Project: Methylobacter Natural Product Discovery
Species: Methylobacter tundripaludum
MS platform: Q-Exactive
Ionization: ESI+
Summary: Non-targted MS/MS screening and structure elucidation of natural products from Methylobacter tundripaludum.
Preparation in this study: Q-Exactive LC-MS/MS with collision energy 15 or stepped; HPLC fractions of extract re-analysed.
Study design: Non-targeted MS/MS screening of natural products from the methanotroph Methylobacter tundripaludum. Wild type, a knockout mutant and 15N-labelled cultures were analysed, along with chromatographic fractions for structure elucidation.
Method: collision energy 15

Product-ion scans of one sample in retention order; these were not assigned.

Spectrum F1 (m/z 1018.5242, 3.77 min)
"m/z","RA"
"257.1245","10"
"302.1383","6"
"430.1976","9"
"447.2242","5"
"461.2762","63"
"558.2566","50"
"589.3350","4"
"655.3092","4"
"699.3837","4"
"717.3938","17"
"726.3831","7"
"737.3506","4"
"754.3780","46"
"825.4519","5"
"836.4199","6"
"853.4466","100"
"1000.5154","7"
"1018.5224","5"

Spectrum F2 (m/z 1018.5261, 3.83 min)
"m/z","RA"
"257.1246","9"
"296.1966","4"
"302.1383","6"
"430.1980","10"
"461.2765","72"
"558.2569","54"
"589.3354","5"
"655.3098","5"
"699.3834","4"
"717.3941","15"
"726.3834","7"
"737.3522","5"
"754.3783","45"
"825.4516","6"
"836.4199","6"
"853.4470","100"
"1000.5151","7"
"1018.5233","4"

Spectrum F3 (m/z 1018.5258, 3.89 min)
"m/z","RA"
"257.1246","11"
"296.1969","4"
"302.1384","10"
"430.1979","8"
"447.2249","5"
"461.2766","59"
"558.2571","48"
"655.3096","4"
"699.3842","4"
"717.3943","14"
"726.3832","6"
"737.3522","4"
"754.3786","41"
"825.4514","5"
"836.4213","7"
"853.4472","100"
"1000.5150","6"
"1018.5290","4"

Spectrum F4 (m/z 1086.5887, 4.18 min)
"m/z","RA"
"361.2241","4"
"529.3391","4"
"558.2570","10"
"754.3784","11"
"900.4634","5"
"901.4471","25"
"918.4742","100"
"1068.5780","5"
"1086.5885","23"

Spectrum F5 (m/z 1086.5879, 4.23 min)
"m/z","RA"
"361.2242","4"
"529.3392","4"
"558.2571","8"
"754.3786","8"
"900.4637","4"
"901.4475","24"
"918.4746","100"
"1068.5786","4"
"1086.5889","21"

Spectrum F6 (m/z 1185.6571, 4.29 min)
"m/z","RA"
"460.2924","5"
"558.2571","17"
"628.4082","6"
"754.3787","17"
"853.4472","54"
"999.5320","7"
"1000.5157","38"
"1017.5424","100"
"1167.6481","5"
"1185.6571","31"

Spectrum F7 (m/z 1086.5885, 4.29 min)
"m/z","RA"
"361.2241","5"
"529.3392","5"
"558.2571","12"
"754.3785","13"
"900.4629","5"
"901.4473","26"
"918.4740","100"
"1068.5785","7"
"1086.5886","27"

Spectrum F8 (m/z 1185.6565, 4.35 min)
"m/z","RA"
"460.2926","5"
"558.2568","14"
"628.4078","5"
"754.3785","14"
"853.4470","43"
"999.5316","6"
"1000.5154","35"
"1017.5423","100"
"1167.6471","3"
"1185.6567","33"

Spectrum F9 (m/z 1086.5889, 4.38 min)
"m/z","RA"
"361.2242","4"
"529.3392","4"
"558.2571","10"
"754.3787","10"
"900.4637","4"
"901.4475","25"
"918.4744","100"
"1068.5784","6"
"1086.5892","23"

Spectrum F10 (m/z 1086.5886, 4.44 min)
"m/z","RA"
"361.2242","5"
"529.3393","5"
"558.2571","10"
"754.3788","11"
"900.4633","5"
"901.4476","26"
"918.4744","100"
"1068.5789","7"
"1086.5891","29"

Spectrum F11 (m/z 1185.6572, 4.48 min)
"m/z","RA"
"460.2927","5"
"558.2571","19"
"628.4083","8"
"754.3787","21"
"853.4474","61"
"999.5315","7"
"1000.5159","34"
"1017.5426","100"
"1167.6471","7"
"1185.6576","39"

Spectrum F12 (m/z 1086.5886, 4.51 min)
"m/z","RA"
"361.2243","5"
"529.3398","7"
"558.2571","12"
"754.3788","12"
"900.4608","6"
"901.4473","23"
"918.4742","100"
"1068.5791","7"
"1086.5885","29"

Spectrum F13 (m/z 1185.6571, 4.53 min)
"m/z","RA"
"460.2928","5"
"558.2570","17"
"628.4083","7"
"726.3830","3"
"754.3784","20"
"853.4471","57"
"999.5316","6"
"1000.5158","34"
"1017.5422","100"
"1167.6459","5"
"1185.6571","37"

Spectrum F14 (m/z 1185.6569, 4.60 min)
"m/z","RA"
"460.2923","5"
"558.2568","13"
"628.4076","4"
"754.3785","15"
"853.4468","42"
"999.5310","6"
"1000.5153","31"
"1017.5421","100"
"1167.6473","4"
"1185.6569","31"

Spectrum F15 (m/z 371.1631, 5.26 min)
"m/z","RA"
"330.2104","3"
"371.1635","100"

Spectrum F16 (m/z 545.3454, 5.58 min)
"m/z","RA"
"209.1152","1"
"383.2564","3"
"463.1898","2"
"527.3352","14"
"545.3462","100"

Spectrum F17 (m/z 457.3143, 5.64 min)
"m/z","RA"
"416.2846","100"

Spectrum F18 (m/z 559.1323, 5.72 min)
"m/z","RA"
"150.9220","4"
"214.9684","3"
"323.2947","4"
"362.2383","5"
"496.6010","4"
"527.3340","14"
"554.4389","4"
"559.1324","100"

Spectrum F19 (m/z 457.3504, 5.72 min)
"m/z","RA"
"411.2514","1"
"416.3230","1"
"457.3506","100"

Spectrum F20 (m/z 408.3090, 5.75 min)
"m/z","RA"
"81.0188","30"
"94.0265","7"
"178.1205","7"
"206.1518","8"
"220.1679","7"
"221.1756","85"
"236.1626","51"
"250.1781","100"
"266.1729","45"
"362.3039","14"
"363.3117","13"
"367.1891","30"
"367.2263","7"
"367.2396","48"
"367.2617","21"
"367.2837","17"
"390.3458","31"
"408.3081","34"

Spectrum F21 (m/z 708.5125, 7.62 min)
"m/z","RA"
"551.3295","4"
"607.3923","22"
"663.4552","100"
"708.5135","22"
